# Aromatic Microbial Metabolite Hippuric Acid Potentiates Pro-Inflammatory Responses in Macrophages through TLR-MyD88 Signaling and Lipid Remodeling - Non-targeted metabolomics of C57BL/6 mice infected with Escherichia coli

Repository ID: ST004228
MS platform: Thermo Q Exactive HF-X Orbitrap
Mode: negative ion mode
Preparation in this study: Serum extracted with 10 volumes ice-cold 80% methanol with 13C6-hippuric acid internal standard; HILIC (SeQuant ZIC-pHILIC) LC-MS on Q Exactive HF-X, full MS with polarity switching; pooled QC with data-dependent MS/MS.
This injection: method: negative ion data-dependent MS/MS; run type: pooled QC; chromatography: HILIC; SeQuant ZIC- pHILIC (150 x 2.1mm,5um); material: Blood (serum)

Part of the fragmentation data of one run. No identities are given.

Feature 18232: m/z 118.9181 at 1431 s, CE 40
[
80.0067  218
101.9240  861
102.9235  835
118.9183  9999
]

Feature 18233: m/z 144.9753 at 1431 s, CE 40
[
56.2481  9564
64.6006  9677
75.1904  9833
86.5632  9584
115.7833  9999
]

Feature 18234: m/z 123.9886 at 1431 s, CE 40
[
50.1080  9486
84.0816  9999
108.5383  9086
]

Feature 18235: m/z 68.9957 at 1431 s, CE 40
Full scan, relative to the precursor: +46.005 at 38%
[
56.9631  540
62.9284  654
65.1346  539
68.9956  9999
]

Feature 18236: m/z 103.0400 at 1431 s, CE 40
[
65.3844  8744
75.4778  8412
91.2872  8632
99.1033  9999
]

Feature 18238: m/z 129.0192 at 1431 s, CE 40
[
72.8779  9999
]

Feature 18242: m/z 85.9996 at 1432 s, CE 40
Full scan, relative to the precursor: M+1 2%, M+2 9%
[
56.0226  464
57.9995  513
77.2144  629
85.9995  9999
]

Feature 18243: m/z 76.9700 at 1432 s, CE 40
[
59.9671  303
59.9852  101
76.9700  9999
]

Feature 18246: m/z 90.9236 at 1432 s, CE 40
[
59.9670  597
74.9907  9999
90.9234  370
]

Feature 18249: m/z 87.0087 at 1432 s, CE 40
[
60.2719  8929
66.6890  9999
75.4601  9559
]

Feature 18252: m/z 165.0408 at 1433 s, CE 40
[
74.9908  826
91.0218  471
93.0345  233
121.0295  1545
136.0531  238
137.0235  224
147.8924  245
149.0095  9999
165.0413  1799
]

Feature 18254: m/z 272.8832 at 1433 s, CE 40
[
61.9882  2318
99.9260  240
116.9285  9999
236.8633  297
254.8727  340
272.8834  3188
]

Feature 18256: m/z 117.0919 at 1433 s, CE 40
[
56.0568  203
89.8730  203
99.9257  9999
]

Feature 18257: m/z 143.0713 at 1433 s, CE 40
[
51.8675  9999
]

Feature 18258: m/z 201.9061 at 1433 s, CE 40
[
59.4517  235
68.9516  236
99.9257  460
116.9285  9999
192.3302  223
]

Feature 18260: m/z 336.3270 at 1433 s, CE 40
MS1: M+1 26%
[
129.8557  851
254.9064  900
274.8815  1071
336.3275  9999
]

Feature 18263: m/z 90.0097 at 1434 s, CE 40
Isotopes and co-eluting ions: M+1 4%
[
64.9842  88
90.0097  9999
]

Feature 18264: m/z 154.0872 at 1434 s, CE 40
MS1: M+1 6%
[
61.9881  1212
66.0099  481
66.0347  607
85.0044  5756
88.0005  740
102.0309  649
107.9266  373
110.0609  395
127.0261  9999
154.0873  9882
]

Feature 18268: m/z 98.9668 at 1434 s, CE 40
[
53.5486  6806
53.8741  7882
57.0344  9999
]

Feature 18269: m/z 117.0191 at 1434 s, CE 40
[
99.9257  9999
]

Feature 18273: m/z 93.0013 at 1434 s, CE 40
[
65.0396  9999
73.0113  2496
74.9906  5633
76.9876  4932
93.0014  2186
]

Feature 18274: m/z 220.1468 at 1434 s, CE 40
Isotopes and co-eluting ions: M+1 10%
[
55.0363  109
55.0388  86
55.0443  101
55.0468  116
148.0529  641
164.9538  68
177.1272  84
205.1234  2646
220.1473  9999
]

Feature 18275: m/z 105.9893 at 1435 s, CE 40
[
59.9963  9999
78.9588  2903
84.9198  1838
93.6570  1794
]

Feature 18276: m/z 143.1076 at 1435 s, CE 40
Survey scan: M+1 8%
[
73.9243  8774
92.7114  9169
109.6947  9394
140.8481  9999
]

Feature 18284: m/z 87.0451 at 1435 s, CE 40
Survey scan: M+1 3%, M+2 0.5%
[
53.6555  322
63.7549  334
66.9444  307
73.7794  314
74.3858  326
87.0451  9999
]

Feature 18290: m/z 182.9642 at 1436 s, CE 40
[
68.9955  4753
90.9236  8870
95.0140  3573
98.9284  3007
107.0351  2559
112.9615  3974
112.9858  9267
121.1258  2897
123.0088  7482
153.0072  9999
]

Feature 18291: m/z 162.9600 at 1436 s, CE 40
[
56.9957  6475
61.9881  2795
116.9209  9999
118.9922  1176
122.9673  4938
133.0659  7170
135.0453  1544
140.9781  1499
145.8905  3507
147.0810  1279
]

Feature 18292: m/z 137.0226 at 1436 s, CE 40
[
65.0015  5322
71.9624  2575
93.0346  2850
137.0228  9999
]

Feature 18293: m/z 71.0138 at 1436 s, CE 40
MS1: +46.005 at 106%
[
50.5519  1638
69.2454  1954
71.0139  9999
]

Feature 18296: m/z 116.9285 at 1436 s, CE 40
[
52.5501  535
70.7317  583
72.8564  516
82.3800  568
100.9259  9999
]

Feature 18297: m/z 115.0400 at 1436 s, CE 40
[
97.9314  9999
103.0876  3056
]

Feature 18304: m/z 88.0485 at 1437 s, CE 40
[
88.0404  4585
88.0485  9999
]

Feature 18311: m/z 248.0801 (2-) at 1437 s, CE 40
[
58.9297  453
61.9883  2378
79.9572  707
116.9541  496
176.9951  1315
184.0017  8495
184.5042  989
248.0806  9999
294.2718  456
469.4991  505
]

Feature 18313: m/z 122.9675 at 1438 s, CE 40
[
69.9416  3642
78.9589  9999
]

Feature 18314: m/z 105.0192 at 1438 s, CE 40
[
58.7901  7021
59.0136  9999
60.1369  6044
62.3292  8310
70.3096  6684
77.8513  6445
85.1500  6952
]

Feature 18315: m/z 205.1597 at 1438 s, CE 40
[
56.9954  834
115.1081  334
133.0651  464
166.0536  627
205.1598  9999
]

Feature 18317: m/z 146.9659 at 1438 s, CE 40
[
54.8837  1074
61.9882  9999
80.1290  1240
105.7893  987
144.9842  1036
]

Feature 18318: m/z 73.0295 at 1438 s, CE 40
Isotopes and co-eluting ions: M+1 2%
[
73.0295  9999
]

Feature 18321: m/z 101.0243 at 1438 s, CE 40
[
51.2137  8375
56.9953  9088
66.3372  9999
67.3717  9556
83.7837  8908
]

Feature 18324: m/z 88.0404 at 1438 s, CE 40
[
66.9243  9999
85.2283  9104
85.5578  9785
]

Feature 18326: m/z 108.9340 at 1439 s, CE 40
[
50.6946  1725
60.9164  1993
65.3929  1821
75.1782  2138
90.9235  9999
92.2769  1947
]

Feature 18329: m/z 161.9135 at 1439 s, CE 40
[
61.9881  303
115.9207  9999
161.9134  1391
]

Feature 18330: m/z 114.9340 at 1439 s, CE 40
[
71.0505  819
72.9980  705
97.9312  2306
114.9340  9999
]

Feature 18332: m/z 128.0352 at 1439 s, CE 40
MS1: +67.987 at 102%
[
54.9853  4397
59.0113  4253
96.0406  4956
98.9464  3930
128.0354  9999
]

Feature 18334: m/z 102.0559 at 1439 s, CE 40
[
60.7695  4068
61.9882  7327
71.5456  4022
97.1614  3643
99.6625  4861
102.0561  9999
]

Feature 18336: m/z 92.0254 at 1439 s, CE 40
[
52.9557  432
59.9670  808
67.9388  427
74.9908  2008
75.9902  9999
]

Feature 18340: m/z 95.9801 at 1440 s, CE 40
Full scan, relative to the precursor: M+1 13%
[
50.5715  312
55.2634  296
62.1170  284
77.9695  9999
85.6888  292
95.9802  3786
]

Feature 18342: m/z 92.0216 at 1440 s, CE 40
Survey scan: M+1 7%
[
60.9667  701
74.9906  2433
75.9902  9999
75.9943  1771
77.9403  710
92.0210  914
]

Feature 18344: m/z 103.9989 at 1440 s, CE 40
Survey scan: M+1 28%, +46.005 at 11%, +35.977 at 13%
[
60.0089  9999
]

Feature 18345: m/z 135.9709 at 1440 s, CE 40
[
67.9373  1515
109.9419  5048
135.9711  9999
]

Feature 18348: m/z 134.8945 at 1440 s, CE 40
[
74.1046  888
93.0346  1966
107.0501  1719
134.8948  9999
]

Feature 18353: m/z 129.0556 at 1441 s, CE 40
[
50.8256  9016
55.9951  8160
63.2022  9126
106.6668  9999
]

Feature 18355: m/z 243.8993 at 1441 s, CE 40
[
61.9882  9999
105.8867  283
138.0199  521
197.9071  2158
219.2009  359
243.8998  2761
]

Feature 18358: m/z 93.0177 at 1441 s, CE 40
[
65.0396  9999
73.0115  3104
74.9907  6046
76.9877  4087
]

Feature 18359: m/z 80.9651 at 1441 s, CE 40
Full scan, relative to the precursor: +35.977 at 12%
[
78.9589  920
80.9652  9999
]

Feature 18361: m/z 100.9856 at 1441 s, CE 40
[
51.0550  7177
56.9955  9999
74.2009  8176
]

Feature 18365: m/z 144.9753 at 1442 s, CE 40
[
65.3284  9145
65.9805  8417
72.1183  7885
102.4590  8564
108.2834  9999
108.6802  9394
135.4929  9672
138.1447  8993
]

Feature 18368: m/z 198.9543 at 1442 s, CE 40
[
61.9882  2374
93.0346  4224
106.9184  4189
137.0975  1358
152.9115  1552
180.9441  2612
198.9546  9999
]

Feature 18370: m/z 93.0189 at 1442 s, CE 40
[
65.0396  9999
73.0115  3207
74.9907  5941
76.9876  5229
]

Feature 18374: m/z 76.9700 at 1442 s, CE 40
[
59.9671  310
59.9851  134
66.0432  62
76.9700  9999
]

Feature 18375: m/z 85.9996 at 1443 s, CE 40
[
57.7824  647
60.8344  795
70.4295  746
85.9995  9999
]

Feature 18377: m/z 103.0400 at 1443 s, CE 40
[
56.8712  9999
57.4473  9706
]

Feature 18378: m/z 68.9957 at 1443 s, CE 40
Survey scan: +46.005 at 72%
[
58.4202  545
58.6371  549
68.9957  9999
]

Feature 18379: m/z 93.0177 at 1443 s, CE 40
[
65.0395  9999
73.0115  2842
74.9908  5601
76.9876  2830
]

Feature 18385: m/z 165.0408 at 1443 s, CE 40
[
74.9907  965
91.0222  370
93.0012  334
93.0346  307
121.0295  1809
147.8928  407
149.0095  9999
150.0324  341
165.0412  1943
]

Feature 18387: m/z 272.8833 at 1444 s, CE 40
[
61.9882  2463
116.9285  9999
119.1533  211
236.8622  230
254.8735  354
272.8832  3554
]

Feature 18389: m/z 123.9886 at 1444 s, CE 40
[
50.4523  9999
59.0196  8066
91.0893  8827
117.7728  9716
122.0992  8144
]

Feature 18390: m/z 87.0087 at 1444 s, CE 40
[
80.9904  9999
82.9015  8720
]

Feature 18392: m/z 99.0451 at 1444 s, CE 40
[
52.4809  9164
57.0344  8710
63.2010  9999
80.2949  8324
88.9823  9750
96.2334  8944
99.0455  8896
]

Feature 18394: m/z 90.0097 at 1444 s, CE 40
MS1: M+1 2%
[
90.0097  9999
]

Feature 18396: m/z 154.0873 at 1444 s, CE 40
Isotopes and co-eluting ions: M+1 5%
[
52.0191  422
59.9557  365
61.9882  1704
66.0096  484
85.0044  6342
88.0002  456
127.0260  9999
154.0872  9887
]

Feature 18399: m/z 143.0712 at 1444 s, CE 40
[
53.9898  9513
55.4756  9999
59.8208  9074
]

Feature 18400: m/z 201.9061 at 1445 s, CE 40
[
61.9880  403
96.0278  298
99.9257  390
116.9285  9999
125.0020  248
]

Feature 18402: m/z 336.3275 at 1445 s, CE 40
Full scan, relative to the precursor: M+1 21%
[
165.8031  895
170.9563  917
274.8810  1237
336.3279  9999
]

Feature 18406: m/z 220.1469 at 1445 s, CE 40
[
55.0365  123
55.0389  86
55.0442  107
72.9533  65
148.0529  608
205.1236  2920
205.1456  158
220.1475  9999
]

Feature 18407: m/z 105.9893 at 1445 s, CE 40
[
59.9963  9999
69.4183  1468
77.2431  1620
78.9589  4719
100.1813  1426
]

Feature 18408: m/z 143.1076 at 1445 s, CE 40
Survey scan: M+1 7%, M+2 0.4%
[
54.5540  8197
55.7580  8764
69.5060  8510
78.3592  8305
97.4290  8261
114.7460  9999
131.0050  9770
]

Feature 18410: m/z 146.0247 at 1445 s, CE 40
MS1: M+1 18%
[
50.8863  1482
51.7696  1777
58.4826  1593
70.5142  1598
71.0170  1481
76.9304  1423
89.1639  1557
92.6789  1404
134.1890  1545
146.0252  9999
]

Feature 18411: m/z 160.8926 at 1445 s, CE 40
[
60.9929  868
72.9696  518
85.0294  223
116.9284  721
116.9592  249
123.0595  225
142.9246  364
143.8900  779
160.8928  9999
]

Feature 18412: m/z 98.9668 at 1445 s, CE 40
[
57.0345  9999
80.4641  4572
88.2529  5556
91.2155  5268
]

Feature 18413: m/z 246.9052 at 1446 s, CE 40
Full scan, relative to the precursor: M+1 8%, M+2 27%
[
61.9722  440
178.8667  487
246.9053  9999
]

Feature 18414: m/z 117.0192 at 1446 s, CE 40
[
97.9537  206
99.9258  9999
]

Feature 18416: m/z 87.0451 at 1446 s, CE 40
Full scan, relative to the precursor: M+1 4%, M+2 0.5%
[
52.1301  274
52.7519  271
55.4123  316
82.2803  341
83.0615  330
87.0451  9999
]

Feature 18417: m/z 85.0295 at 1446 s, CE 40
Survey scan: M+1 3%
[
54.7177  1085
72.4966  1124
85.0295  9999
]

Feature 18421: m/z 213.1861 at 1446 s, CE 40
[
197.9919  9999
213.1862  7485
]

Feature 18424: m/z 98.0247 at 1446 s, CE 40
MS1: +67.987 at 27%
[
76.6237  1101
98.0248  9999
]

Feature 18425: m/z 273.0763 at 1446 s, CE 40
[
61.9882  2881
99.9265  308
116.9286  9999
117.9290  378
150.8848  203
236.8641  236
254.8732  323
]

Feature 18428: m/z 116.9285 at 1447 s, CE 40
[
52.4266  597
57.7607  559
63.4760  540
63.8179  609
100.9257  9999
112.1980  553
]

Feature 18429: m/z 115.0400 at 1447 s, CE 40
[
66.8917  2856
97.9312  9999
]

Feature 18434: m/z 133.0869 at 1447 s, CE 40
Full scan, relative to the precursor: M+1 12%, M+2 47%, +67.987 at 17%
[
60.7210  9999
74.9971  8144
89.4485  8648
]

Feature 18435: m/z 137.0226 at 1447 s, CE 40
[
65.0015  2776
117.0169  2208
137.0231  9999
]

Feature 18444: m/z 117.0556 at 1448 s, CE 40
[
99.9258  9999
115.0710  201
]

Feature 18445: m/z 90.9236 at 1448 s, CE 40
[
59.9671  547
74.9907  9999
90.9236  309
]

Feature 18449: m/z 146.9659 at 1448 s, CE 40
[
52.4015  890
52.6623  837
61.9882  9999
81.4136  856
]

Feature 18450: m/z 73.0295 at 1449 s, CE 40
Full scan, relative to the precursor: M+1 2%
[
72.9929  89
73.0295  9999
]

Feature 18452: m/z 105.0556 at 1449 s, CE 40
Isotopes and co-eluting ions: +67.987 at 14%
[
59.0135  9999
63.2249  5698
72.7824  6166
75.9943  6279
]

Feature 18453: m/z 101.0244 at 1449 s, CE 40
[
58.6154  9884
61.6736  9999
77.6689  7322
89.8074  8946
]

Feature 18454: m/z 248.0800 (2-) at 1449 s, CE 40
[
61.9881  1922
62.3867  381
77.2628  382
79.9575  698
150.1070  414
176.9940  710
184.0019  7309
184.5040  600
248.0802  9999
454.9930  436
]

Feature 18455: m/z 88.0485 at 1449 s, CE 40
[
60.6758  2915
66.4126  2822
78.5572  3608
88.0483  9999
]

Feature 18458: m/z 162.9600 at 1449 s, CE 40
[
56.9956  6259
61.9880  3071
89.0428  1378
116.9207  9999
122.9674  4407
133.0658  5423
135.0808  1512
140.9781  1380
145.8901  4117
147.0814  1580
]
